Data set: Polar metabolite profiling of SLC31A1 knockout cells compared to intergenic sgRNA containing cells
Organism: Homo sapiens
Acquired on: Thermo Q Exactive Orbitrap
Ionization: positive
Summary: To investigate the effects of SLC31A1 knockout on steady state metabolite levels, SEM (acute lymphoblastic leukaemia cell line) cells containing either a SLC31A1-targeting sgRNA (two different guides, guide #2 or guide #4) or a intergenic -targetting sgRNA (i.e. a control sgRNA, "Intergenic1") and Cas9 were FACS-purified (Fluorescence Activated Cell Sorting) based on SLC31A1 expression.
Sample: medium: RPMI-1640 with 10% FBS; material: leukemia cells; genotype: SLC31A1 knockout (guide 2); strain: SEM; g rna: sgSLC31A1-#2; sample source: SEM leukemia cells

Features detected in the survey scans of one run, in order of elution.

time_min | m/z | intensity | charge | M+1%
0.49 | 103.087 | 5.0e5 | - | -
0.49 | 119.081 | 3.1e5 | - | -
0.51 | 136.087 | 7.5e5 | - | -
0.51 | 151.098 | 7.1e5 | - | -
0.51 | 126.066 | 6.3e5 | - | -
0.51 | 179.093 | 6.1e5 | - | -
0.51 | 152.082 | 6.0e5 | - | -
0.51 | 155.093 | 5.6e5 | - | -
0.51 | 138.066 | 5.5e5 | - | -
0.51 | 167.093 | 5.4e5 | - | -
0.51 | 149.082 | 5.3e5 | - | -
0.51 | 193.108 | 4.5e5 | - | -
0.51 | 169.108 | 4.4e5 | - | -
0.51 | 163.098 | 4.3e5 | - | -
0.51 | 165.077 | 4.1e5 | - | -
0.51 | 194.104 | 3.8e5 | - | -
0.51 | 139.098 | 3.7e5 | - | -
0.51 | 123.066 | 3.7e5 | - | -
0.51 | 181.108 | 3.7e5 | - | -
0.51 | 153.077 | 3.2e5 | - | -
0.51 | 191.093 | 3.2e5 | - | -
0.51 | 208.119 | 3.1e5 | - | -
0.51 | 197.103 | 3.0e5 | - | -
0.51 | 220.119 | 3.0e5 | - | -
0.51 | 164.093 | 3.0e5 | - | -
0.51 | 134.071 | 2.9e5 | - | -
0.51 | 138.103 | 2.9e5 | - | -
0.51 | 175.098 | 2.9e5 | - | -
0.51 | 206.103 | 2.8e5 | - | -
0.51 | 126.103 | 2.8e5 | - | -
0.51 | 168.113 | 2.7e5 | - | -
0.51 | 164.082 | 2.6e5 | - | -
0.51 | 142.061 | 2.6e5 | - | -
0.51 | 124.051 | 2.5e5 | - | -
0.51 | 178.109 | 2.5e5 | - | -
0.51 | 182.092 | 2.5e5 | - | -
0.51 | 142.097 | 2.4e5 | - | -
0.51 | 209.103 | 2.4e5 | - | -
0.51 | 217.119 | 2.4e5 | - | -
0.51 | 148.087 | 2.4e5 | - | -
0.51 | 141.066 | 2.3e5 | - | -
0.51 | 168.077 | 2.3e5 | - | -
0.51 | 150.103 | 2.3e5 | - | -
0.51 | 176.093 | 2.2e5 | - | -
0.51 | 205.108 | 2.1e5 | - | -
0.51 | 139.087 | 2.1e5 | - | -
0.51 | 184.108 | 2.0e5 | - | -
0.51 | 161.082 | 2.0e5 | - | -
0.51 | 232.119 | 1.8e5 | - | -
0.51 | 202.108 | 1.8e5 | - | -
0.51 | 218.103 | 1.8e5 | - | -
0.51 | 129.066 | 1.7e5 | - | -
0.51 | 177.113 | 1.7e5 | - | -
0.51 | 123.055 | 1.7e5 | - | -
0.51 | 178.097 | 1.7e5 | - | -
0.51 | 135.066 | 1.5e5 | - | -
0.51 | 177.077 | 1.5e5 | - | -
0.51 | 192.124 | 1.5e5 | - | -
0.51 | 150.066 | 1.5e5 | - | -
0.51 | 192.088 | 1.5e5 | - | -
0.51 | 188.093 | 1.5e5 | - | -
0.51 | 204.124 | 1.4e5 | - | -
0.51 | 169.072 | 1.4e5 | - | -
0.51 | 199.119 | 1.4e5 | - | -
0.51 | 180.113 | 1.4e5 | - | -
0.51 | 247.130 | 1.3e5 | - | -
0.51 | 248.114 | 1.3e5 | - | -
0.51 | 127.050 | 1.2e5 | - | -
0.51 | 234.134 | 1.1e5 | - | -
0.51 | 194.092 | 1.1e5 | - | -
0.55 | 97.076 | 7.9e5 | - | -
0.55 | 102.066 | 5.7e5 | - | -
0.55 | 117.066 | 3.3e5 | - | -
0.55 | 113.071 | 3.0e5 | - | -
0.55 | 115.087 | 2.6e5 | - | -
0.55 | 116.082 | 2.5e5 | - | -
0.55 | 114.066 | 2.4e5 | - | -
0.55 | 180.088 | 2.1e5 | - | -
0.55 | 185.103 | 1.9e5 | - | -
0.55 | 130.097 | 1.7e5 | - | -
0.55 | 144.113 | 1.7e5 | - | -
0.55 | 100.050 | 1.6e5 | - | -
0.55 | 139.061 | 1.5e5 | - | -
0.61 | 154.097 | 7.1e5 | - | -
0.61 | 155.093 | 5.8e5 | - | -
0.61 | 156.077 | 5.3e5 | - | -
0.61 | 170.092 | 4.7e5 | - | -
0.61 | 169.108 | 4.4e5 | - | -
0.61 | 141.077 | 4.0e5 | - | -
0.61 | 194.104 | 3.1e5 | - | -
0.61 | 197.103 | 2.8e5 | - | -
0.61 | 131.081 | 2.4e5 | - | -
0.61 | 145.097 | 2.3e5 | - | -
0.61 | 209.103 | 2.3e5 | - | -
0.61 | 183.088 | 2.2e5 | - | -
0.61 | 144.077 | 2.2e5 | - | -
0.61 | 158.092 | 2.0e5 | - | -
0.71 | 238.199 | 2.0e5 | - | -
0.75 | 137.082 | 7.2e5 | - | -
0.75 | 126.066 | 5.1e5 | - | -
